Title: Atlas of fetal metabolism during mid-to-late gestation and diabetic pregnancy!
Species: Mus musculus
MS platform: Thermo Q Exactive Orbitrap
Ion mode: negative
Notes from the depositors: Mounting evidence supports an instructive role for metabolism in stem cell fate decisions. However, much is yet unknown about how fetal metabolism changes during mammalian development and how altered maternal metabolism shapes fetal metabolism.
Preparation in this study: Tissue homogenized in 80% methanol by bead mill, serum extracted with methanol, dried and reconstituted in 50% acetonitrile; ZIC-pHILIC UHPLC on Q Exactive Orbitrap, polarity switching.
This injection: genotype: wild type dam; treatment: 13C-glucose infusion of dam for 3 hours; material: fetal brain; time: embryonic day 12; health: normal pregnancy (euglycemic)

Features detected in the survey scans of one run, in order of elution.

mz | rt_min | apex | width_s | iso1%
173.1163 | 1.91 | 1.5e5 | 23 | -
224.1274 | 1.91 | 1.5e5 | 23 | -
136.0384 | 1.91 | 1.4e5 | 11 | -
187.1319 | 1.91 | 1.4e5 | 23 | -
264.0992 | 1.91 | 1.3e5 | 11 | -
183.1007 | 1.91 | 1.0e5 | 15 | -
743.5374 | 1.91 | 8.9e4 | 15 | -
213.1590 | 1.96 | 1.8e5 | 9 | -
172.1322 | 1.96 | 1.7e5 | 9 | -
287.1419 | 1.96 | 1.6e5 | 11 | -
199.0957 | 1.96 | 1.4e5 | 12 | -
329.1517 | 1.96 | 1.4e5 | 9 | -
185.0800 | 1.96 | 1.2e5 | 26 | -
145.1214 | 1.96 | 1.2e5 | 17 | -
145.0850 | 1.96 | 1.1e5 | 11 | -
175.0955 | 1.96 | 1.1e5 | 9 | -
194.9866 | 1.96 | 1.0e5 | 9 | -
178.0489 | 1.96 | 1.0e5 | 30 | -
228.1223 | 2.01 | 2.1e5 | 15 | -
145.0486 | 2.01 | 1.6e5 | 47 | -
173.0800 | 2.01 | 1.5e5 | 17 | -
241.1427 | 2.01 | 1.4e5 | 23 | -
274.1642 | 2.01 | 1.2e5 | 15 | -
238.1067 | 2.01 | 1.1e5 | 80 | -
198.1116 | 2.01 | 1.1e5 | 12 | -
188.0908 | 2.11 | 1.8e5 | 37 | -
182.9901 | 2.11 | 7.8e4 | 21 | -
246.1329 | 2.11 | 6.9e4 | 37 | -
151.0380 | 2.11 | 5.1e4 | 25 | -
249.0862 | 2.11 | 3.4e4 | 22 | -
116.9266 | 2.16 | 1.2e5 | 18 | -
182.9356 | 2.16 | 8.1e4 | 38 | -
214.9861 | 2.16 | 7.2e4 | 19 | -
184.0595 | 2.16 | 6.7e4 | 83 | -
170.0995 | 2.16 | 6.3e4 | 62 | -
139.0051 | 2.16 | 6.0e4 | 56 | -
103.0746 | 2.16 | 4.6e4 | 31 | -
229.1427 | 2.16 | 3.5e4 | 69 | -
149.0224 | 2.16 | 2.7e4 | 15 | -
242.0054 | 2.21 | 8.2e4 | 19 | -
665.2971 | 2.21 | 8.1e4 | 19 | 38
206.0203 | 2.21 | 7.0e4 | 25 | -
243.0856 | 2.21 | 2.8e4 | 44 | -
237.0896 | 2.26 | 9.4e4 | 103 | -
149.0258 | 2.26 | 3.8e4 | 37 | -
121.0209 | 2.31 | 1.4e5 | 28 | -
121.0365 | 2.31 | 1.4e5 | 22 | -
121.0193 | 2.31 | 1.4e5 | 22 | -
121.0169 | 2.31 | 1.4e5 | 34 | -
182.9707 | 2.31 | 6.5e4 | 98 | -
189.0747 | 2.31 | 2.8e4 | 63 | -
77.0377 | 2.36 | 1.4e5 | 34 | -
206.1378 | 2.36 | 1.2e5 | 40 | -
296.0801 | 2.36 | 1.0e5 | 34 | 18
93.0328 | 2.36 | 4.9e4 | 78 | -
361.0436 | 2.36 | 2.9e4 | 44 | -
231.1332 | 2.36 | 2.8e4 | 44 | -
122.0227 | 2.36 | 2.8e4 | 111 | -
188.0331 | 2.36 | 2.4e4 | 38 | -
277.0578 | 2.42 | 3.3e4 | 28 | -
173.0336 | 2.42 | 3.3e4 | 38 | -
185.0434 | 2.42 | 3.2e4 | 63 | -
672.3988 | 2.42 | 3.1e4 | 19 | -
126.0541 | 2.42 | 2.4e4 | 59 | -
121.0453 | 2.47 | 2.1e5 | 28 | -
176.0367 | 2.47 | 1.8e5 | 44 | 13
121.0096 | 2.47 | 1.6e5 | 22 | -
121.0079 | 2.47 | 1.2e5 | 19 | -
154.9965 | 2.47 | 5.1e4 | 22 | -
99.0069 | 2.47 | 4.3e4 | 53 | -
182.9957 | 2.47 | 2.6e4 | 107 | -
125.8977 | 2.47 | 2.5e4 | 28 | -
156.9945 | 2.47 | 2.4e4 | 19 | -
121.0464 | 2.52 | 1.3e5 | 15 | -
123.9002 | 2.52 | 8.4e4 | 38 | -
182.9872 | 2.52 | 8.2e4 | 37 | -
130.9291 | 2.52 | 8.2e4 | 25 | -
232.1171 | 2.52 | 7.0e4 | 47 | -
146.0261 | 2.52 | 5.9e4 | 41 | -
132.8659 | 2.52 | 4.4e4 | 28 | -
105.9341 | 2.52 | 4.2e4 | 41 | -
116.9325 | 2.52 | 3.1e4 | 28 | -
186.0835 | 2.52 | 2.0e4 | 25 | -
107.9323 | 2.52 | 1.7e4 | 31 | -
119.0231 | 2.52 | 1.7e4 | 25 | -
224.0908 | 2.52 | 1.5e4 | 28 | -
241.0811 | 2.57 | 9.3e4 | 32 | 24
114.9345 | 2.57 | 5.3e4 | 28 | -
132.9272 | 2.57 | 3.5e4 | 22 | -
210.0058 | 2.57 | 3.1e4 | 35 | -
125.8984 | 2.57 | 2.8e4 | 22 | -
161.0800 | 2.57 | 2.0e4 | 79 | -
242.9809 | 2.62 | 5.4e4 | 38 | -
304.0766 | 2.62 | 3.0e4 | 28 | -
166.0751 | 2.62 | 2.7e4 | 59 | -
122.0263 | 2.62 | 2.5e4 | 16 | -
121.0381 | 2.67 | 1.8e5 | 22 | -
208.0933 | 2.67 | 4.8e4 | 50 | -
194.9041 | 2.67 | 2.9e4 | 25 | -
634.3162 | 2.67 | 2.6e4 | 16 | -
151.0492 | 2.73 | 9.8e4 | 32 | -
121.0177 | 2.73 | 8.8e4 | 19 | -
120.9910 | 2.73 | 8.0e4 | 38 | -
144.0645 | 2.73 | 6.0e4 | 50 | -
184.9659 | 2.73 | 5.9e4 | 34 | -
197.0210 | 2.73 | 3.5e4 | 31 | -
272.0170 | 2.73 | 3.0e4 | 60 | -
233.1012 | 2.73 | 2.8e4 | 130 | -
182.9732 | 2.73 | 2.8e4 | 41 | -
397.1975 | 2.73 | 2.4e4 | 41 | -
166.0588 | 2.73 | 2.1e4 | 70 | -
168.0563 | 2.73 | 2.0e4 | 245 | -
411.1856 | 2.73 | 1.8e4 | 22 | -
138.0541 | 2.78 | 9.7e4 | 44 | -
145.0235 | 2.78 | 3.3e4 | 35 | -
182.9290 | 2.78 | 3.2e4 | 44 | -
151.0050 | 2.78 | 1.9e4 | 41 | -
343.0610 | 2.78 | 1.7e4 | 45 | -
199.0162 | 2.78 | 1.6e4 | 13 | -
111.0433 | 2.78 | 1.5e4 | 38 | -
277.1175 | 2.78 | 1.4e4 | 47 | -
268.0692 | 2.78 | 1.1e4 | 32 | -
172.0959 | 2.83 | 2.0e5 | 54 | -
177.0208 | 2.83 | 8.9e4 | 32 | 18
182.9535 | 2.83 | 7.2e4 | 60 | -
192.0315 | 2.83 | 5.8e4 | 38 | -
186.1480 | 2.83 | 4.2e4 | 51 | -
136.0133 | 2.83 | 4.2e4 | 22 | -
188.0545 | 2.83 | 3.7e4 | 95 | -
113.0337 | 2.83 | 3.4e4 | 41 | -
188.0005 | 2.83 | 3.1e4 | 16 | -
182.9787 | 2.83 | 2.7e4 | 50 | -
166.0449 | 2.83 | 2.5e4 | 50 | -
153.9796 | 2.83 | 2.2e4 | 38 | -
187.1066 | 2.83 | 1.9e4 | 54 | -
463.1918 | 2.83 | 1.6e4 | 64 | -
210.0423 | 2.83 | 1.6e4 | 29 | -
217.0019 | 2.89 | 2.1e5 | 41 | 6
182.9882 | 2.89 | 7.7e4 | 22 | -
199.0591 | 2.89 | 5.4e4 | 22 | -
188.9374 | 2.89 | 4.4e4 | 118 | -
217.1175 | 2.89 | 3.0e4 | 47 | -
355.0953 | 2.89 | 2.8e4 | 70 | -
376.1199 | 2.89 | 2.0e4 | 38 | -
173.9556 | 2.89 | 1.3e4 | 22 | -
133.9898 | 2.94 | 8.2e4 | 25 | -
158.0439 | 2.94 | 5.7e4 | 44 | -
137.0336 | 2.94 | 3.8e4 | 67 | -
119.0695 | 2.94 | 3.6e4 | 32 | -
290.0274 | 2.94 | 3.3e4 | 89 | -
88.0467 | 2.94 | 3.3e4 | 51 | -
89.0500 | 2.94 | 3.0e4 | 48 | -
197.9614 | 2.94 | 2.9e4 | 22 | -
201.0859 | 2.94 | 2.0e4 | 48 | -
138.9395 | 2.94 | 1.9e4 | 118 | -
232.1445 | 2.94 | 1.7e4 | 38 | -
188.1547 | 2.94 | 1.5e4 | 38 | -
281.0875 | 2.94 | 1.5e4 | 32 | -
168.9975 | 2.94 | 1.3e4 | 32 | -
136.9972 | 2.99 | 5.7e4 | 22 | -
292.1384 | 2.99 | 4.5e4 | 61 | -
255.0870 | 2.99 | 3.7e4 | 48 | -
397.1701 | 2.99 | 3.4e4 | 22 | -
263.0423 | 2.99 | 3.3e4 | 28 | -
140.9761 | 2.99 | 2.5e4 | 86 | -
252.0857 | 2.99 | 2.2e4 | 41 | -
100.0385 | 2.99 | 2.0e4 | 79 | -
438.1522 | 2.99 | 1.8e4 | 29 | -
445.0752 | 2.99 | 1.6e4 | 22 | -
460.1908 | 2.99 | 1.4e4 | 12 | -
198.0389 | 2.99 | 1.2e4 | 16 | -
264.1587 | 2.99 | 1.2e4 | 41 | -
227.0654 | 3.04 | 1.9e5 | 35 | 22
138.0176 | 3.04 | 7.8e4 | 48 | -
182.9549 | 3.04 | 6.4e4 | 35 | -
290.0611 | 3.04 | 5.3e4 | 32 | 24
160.0958 | 3.04 | 4.8e4 | 51 | -
249.0477 | 3.04 | 2.2e4 | 25 | -
230.0755 | 3.04 | 2.1e4 | 22 | -
449.1854 | 3.04 | 2.0e4 | 22 | -
173.0993 | 3.04 | 2.0e4 | 57 | -
224.0660 | 3.04 | 1.9e4 | 38 | -
294.1447 | 3.04 | 1.9e4 | 44 | -
162.0211 | 3.04 | 1.8e4 | 38 | -
284.0869 | 3.04 | 1.6e4 | 28 | -
152.0446 | 3.04 | 1.4e4 | 28 | -
151.0146 | 3.04 | 1.4e4 | 32 | -
164.9843 | 3.04 | 1.3e4 | 19 | -
103.0413 | 3.04 | 1.3e4 | 25 | -
204.0647 | 3.10 | 2.1e5 | 35 | 13
163.0695 | 3.10 | 7.5e4 | 48 | -
116.9576 | 3.10 | 5.0e4 | 267 | -
223.0740 | 3.10 | 4.1e4 | 41 | -
162.0662 | 3.10 | 2.8e4 | 83 | -
228.9299 | 3.10 | 2.0e4 | 99 | -
215.1019 | 3.10 | 1.9e4 | 79 | -
149.0447 | 3.10 | 1.6e4 | 29 | -
184.9352 | 3.10 | 1.4e4 | 25 | -
128.0698 | 3.10 | 1.3e4 | 60 | -
156.9412 | 3.10 | 1.3e4 | 48 | -
237.1325 | 3.10 | 1.1e4 | 19 | -
446.1749 | 3.15 | 1.7e5 | 32 | 33
218.1353 | 3.15 | 5.3e4 | 16 | -
186.0387 | 3.15 | 5.2e4 | 35 | -
111.0068 | 3.15 | 2.7e4 | 54 | -
207.0642 | 3.15 | 2.0e4 | 29 | -
105.0424 | 3.15 | 1.3e4 | 19 | -
282.1007 | 3.15 | 1.3e4 | 22 | -
88.0022 | 3.15 | 1.3e4 | 41 | -
189.1297 | 3.15 | 1.1e4 | 42 | -
451.1701 | 3.20 | 3.8e4 | 42 | -
112.0384 | 3.20 | 3.1e4 | 121 | -
136.9894 | 3.20 | 1.8e4 | 73 | -
298.1310 | 3.20 | 1.7e4 | 48 | -
704.3883 | 3.20 | 1.5e4 | 35 | -
259.0125 | 3.20 | 1.4e4 | 22 | -
154.0125 | 3.20 | 1.4e4 | 25 | -
179.0331 | 3.26 | 7.0e4 | 38 | -
218.0664 | 3.26 | 5.7e4 | 54 | -
262.0655 | 3.26 | 5.6e4 | 45 | -
215.0655 | 3.26 | 4.0e4 | 54 | -
219.0993 | 3.26 | 2.7e4 | 48 | -
459.1929 | 3.26 | 2.6e4 | 35 | -
182.0441 | 3.26 | 2.3e4 | 42 | -
436.1113 | 3.26 | 2.2e4 | 35 | -
445.1967 | 3.26 | 2.1e4 | 38 | -
86.0229 | 3.26 | 1.8e4 | 95 | -
139.0129 | 3.26 | 1.8e4 | 35 | -
346.0470 | 3.26 | 1.7e4 | 29 | -
197.9559 | 3.26 | 1.5e4 | 64 | -
166.0798 | 3.26 | 1.4e4 | 29 | -
96.9830 | 3.26 | 1.3e4 | 38 | -
316.0427 | 3.26 | 1.3e4 | 32 | -
314.1340 | 3.26 | 1.1e4 | 19 | -
240.0835 | 3.31 | 2.3e5 | 45 | 10
163.0162 | 3.31 | 1.0e5 | 32 | -
429.1881 | 3.31 | 9.1e4 | 45 | 16
132.0105 | 3.31 | 6.1e4 | 38 | -
218.1126 | 3.31 | 5.3e4 | 45 | -
400.0515 | 3.31 | 4.6e4 | 51 | -
218.1105 | 3.31 | 3.7e4 | 48 | -
256.0574 | 3.31 | 2.4e4 | 45 | -
218.1157 | 3.31 | 2.1e4 | 41 | -
344.1440 | 3.31 | 1.8e4 | 54 | -
206.9479 | 3.31 | 1.5e4 | 54 | -
207.0856 | 3.31 | 1.3e4 | 35 | -
200.0011 | 3.31 | 1.3e4 | 45 | -
218.1191 | 3.31 | 1.2e4 | 19 | -
261.0420 | 3.31 | 1.0e4 | 26 | -
90.0170 | 3.36 | 2.1e5 | 35 | -
281.0971 | 3.36 | 1.6e5 | 58 | -
392.0660 | 3.36 | 9.1e4 | 38 | 14
322.0748 | 3.36 | 7.9e4 | 45 | -
184.9660 | 3.36 | 5.4e4 | 51 | -
212.0003 | 3.36 | 5.4e4 | 22 | -
146.0802 | 3.36 | 4.3e4 | 48 | -
136.0055 | 3.36 | 2.2e4 | 35 | -
321.0784 | 3.36 | 1.9e4 | 51 | -
208.0268 | 3.36 | 1.7e4 | 29 | -
485.1972 | 3.36 | 1.6e4 | 16 | -
111.0311 | 3.36 | 1.3e4 | 19 | -
191.0903 | 3.36 | 1.0e4 | 16 | -
218.0906 | 3.42 | 5.5e4 | 54 | -
218.0928 | 3.42 | 4.7e4 | 54 | -
180.0395 | 3.42 | 4.4e4 | 45 | -
254.0783 | 3.42 | 3.9e4 | 45 | -
456.2321 | 3.42 | 3.8e4 | 48 | -
220.9342 | 3.42 | 2.3e4 | 109 | -
257.0761 | 3.42 | 1.5e4 | 32 | -
244.0980 | 3.42 | 1.5e4 | 35 | -
517.2298 | 3.42 | 1.3e4 | 57 | -
256.0755 | 3.42 | 1.3e4 | 29 | -
278.0395 | 3.42 | 1.2e4 | 16 | -
71.0481 | 3.42 | 9.9e3 | 29 | -
73.0278 | 3.47 | 2.1e5 | 42 | -
462.1885 | 3.47 | 7.2e4 | 85 | -
124.9989 | 3.47 | 4.1e4 | 48 | -
266.0877 | 3.47 | 3.3e4 | 38 | -
440.1377 | 3.47 | 2.0e4 | 22 | -
243.0790 | 3.47 | 1.4e4 | 38 | -
399.0554 | 3.47 | 1.3e4 | 29 | -
363.1385 | 3.47 | 1.2e4 | 13 | -
88.0386 | 3.52 | 7.9e4 | 64 | -
144.0282 | 3.52 | 6.3e4 | 42 | -
182.9375 | 3.52 | 5.4e4 | 29 | -
221.0282 | 3.52 | 4.1e4 | 35 | -
256.0919 | 3.52 | 2.7e4 | 38 | -
230.9842 | 3.52 | 1.4e4 | 96 | -
103.0131 | 3.52 | 1.2e4 | 48 | -
432.1154 | 3.52 | 1.1e4 | 13 | -
408.1119 | 3.57 | 1.2e5 | 26 | 15
164.0003 | 3.57 | 9.7e4 | 32 | -
210.9841 | 3.57 | 7.9e4 | 32 | -
184.9882 | 3.57 | 2.6e4 | 77 | -
430.0936 | 3.57 | 2.4e4 | 19 | -
250.9766 | 3.57 | 2.3e4 | 41 | -
157.0098 | 3.57 | 1.2e4 | 19 | -
152.9786 | 3.57 | 1.2e4 | 19 | -
71.0121 | 3.63 | 1.3e5 | 61 | -
400.0890 | 3.63 | 6.5e4 | 41 | -
183.0279 | 3.63 | 4.1e4 | 42 | -
236.0545 | 3.63 | 3.9e4 | 22 | -
215.1268 | 3.63 | 3.5e4 | 60 | -
110.9738 | 3.63 | 3.4e4 | 26 | -
133.0590 | 3.63 | 3.3e4 | 45 | -
394.0898 | 3.63 | 3.1e4 | 22 | -
328.1048 | 3.63 | 2.5e4 | 29 | -
422.0713 | 3.63 | 2.5e4 | 35 | -
166.0454 | 3.63 | 2.3e4 | 22 | -
306.0246 | 3.63 | 1.8e4 | 19 | -
400.9943 | 3.63 | 1.6e4 | 16 | -
416.0980 | 3.63 | 1.5e4 | 13 | -
125.8983 | 3.63 | 1.3e4 | 26 | -
123.0544 | 3.63 | 1.2e4 | 35 | -
142.0489 | 3.68 | 1.8e5 | 48 | -
190.0700 | 3.68 | 1.8e5 | 48 | 16
377.1032 | 3.68 | 4.5e4 | 38 | -
370.9524 | 3.68 | 2.8e4 | 35 | -
178.9920 | 3.68 | 1.6e4 | 26 | -
411.0392 | 3.68 | 1.2e4 | 13 | -
378.0086 | 3.68 | 1.2e4 | 13 | -
407.1079 | 3.68 | 1.2e4 | 13 | -
129.9983 | 3.68 | 1.1e4 | 16 | -
182.9346 | 3.74 | 8.6e4 | 19 | -
182.9540 | 3.74 | 6.6e4 | 35 | -
79.9552 | 3.74 | 6.3e4 | 38 | -
187.9979 | 3.74 | 6.3e4 | 38 | -
198.9523 | 3.74 | 5.4e4 | 115 | -
100.0022 | 3.74 | 5.3e4 | 35 | -
190.0159 | 3.74 | 5.1e4 | 38 | -
180.0317 | 3.74 | 4.0e4 | 57 | -
72.9914 | 3.74 | 3.9e4 | 45 | -
165.9932 | 3.74 | 3.8e4 | 38 | -
147.0642 | 3.74 | 3.5e4 | 51 | -
166.0087 | 3.74 | 2.8e4 | 26 | -
184.9506 | 3.74 | 2.5e4 | 95 | -
167.0154 | 3.74 | 2.3e4 | 28 | -
301.0704 | 3.74 | 2.1e4 | 23 | -
227.9904 | 3.74 | 1.7e4 | 19 | -
94.9687 | 3.74 | 1.4e4 | 61 | -
491.1784 | 3.74 | 1.2e4 | 16 | -
193.0487 | 3.74 | 1.1e4 | 32 | -
193.0801 | 3.79 | 5.0e4 | 44 | -
166.0454 | 3.79 | 2.8e4 | 13 | -
202.0703 | 3.79 | 2.6e4 | 41 | -
182.9741 | 3.79 | 2.4e4 | 29 | -
179.0096 | 3.79 | 2.0e4 | 25 | -
144.1010 | 3.79 | 1.2e4 | 22 | -
137.9385 | 3.84 | 4.1e4 | 257 | -
379.1695 | 3.84 | 3.9e4 | 22 | -
199.0367 | 3.84 | 3.8e4 | 38 | -
120.0106 | 3.84 | 2.5e4 | 22 | -
94.9895 | 3.84 | 1.8e4 | 48 | -
155.0078 | 3.84 | 1.5e4 | 16 | -
143.0524 | 3.84 | 1.4e4 | 35 | -
112.0497 | 3.90 | 2.3e5 | 41 | -
235.0705 | 3.90 | 5.9e4 | 25 | -
88.9993 | 3.90 | 5.8e4 | 16 | -
74.0229 | 3.90 | 2.9e4 | 28 | -
103.0493 | 3.90 | 2.6e4 | 35 | -
170.0186 | 3.90 | 2.0e4 | 35 | -
138.9992 | 3.90 | 1.6e4 | 35 | -
192.0767 | 3.90 | 1.4e4 | 32 | -
339.9806 | 3.95 | 6.8e4 | 38 | -
92.0088 | 3.95 | 6.3e4 | 29 | -
503.2153 | 3.95 | 6.0e4 | 55 | 28
82.9523 | 3.95 | 3.4e4 | 19 | -
105.0425 | 3.95 | 1.9e4 | 42 | -
163.0381 | 3.95 | 1.8e4 | 28 | -
89.0106 | 4.00 | 1.8e5 | 22 | -
183.0407 | 4.00 | 1.1e5 | 38 | -
201.0556 | 4.00 | 8.5e4 | 25 | -
150.0209 | 4.00 | 8.0e4 | 38 | -
338.0348 | 4.00 | 6.5e4 | 28 | -
147.0431 | 4.00 | 6.3e4 | 25 | -
216.0857 | 4.00 | 4.3e4 | 44 | -
115.0185 | 4.00 | 4.2e4 | 12 | -
110.0341 | 4.00 | 3.6e4 | 48 | -
179.0570 | 4.00 | 3.0e4 | 32 | -
133.0294 | 4.00 | 2.5e4 | 32 | -
200.0591 | 4.00 | 2.4e4 | 12 | -
336.8963 | 4.00 | 2.4e4 | 54 | -
351.1301 | 4.00 | 2.3e4 | 19 | -
186.0751 | 4.00 | 2.1e4 | 25 | -
234.0964 | 4.00 | 2.0e4 | 29 | -
411.1063 | 4.00 | 1.8e4 | 35 | -
342.1320 | 4.00 | 1.6e4 | 38 | -
180.0647 | 4.00 | 1.5e4 | 19 | -
323.1700 | 4.00 | 1.4e4 | 19 | -
89.0177 | 4.05 | 2.2e5 | 29 | -
90.0224 | 4.05 | 7.6e4 | 19 | -
296.0979 | 4.05 | 5.9e4 | 39 | -
410.0845 | 4.05 | 5.6e4 | 19 | -
291.9942 | 4.05 | 4.8e4 | 29 | -
243.0603 | 4.05 | 4.5e4 | 35 | -
192.9961 | 4.05 | 3.5e4 | 29 | -
164.0465 | 4.05 | 3.4e4 | 22 | -
198.0222 | 4.05 | 2.5e4 | 35 | -
353.1129 | 4.05 | 2.4e4 | 19 | -
181.0249 | 4.05 | 2.4e4 | 71 | -
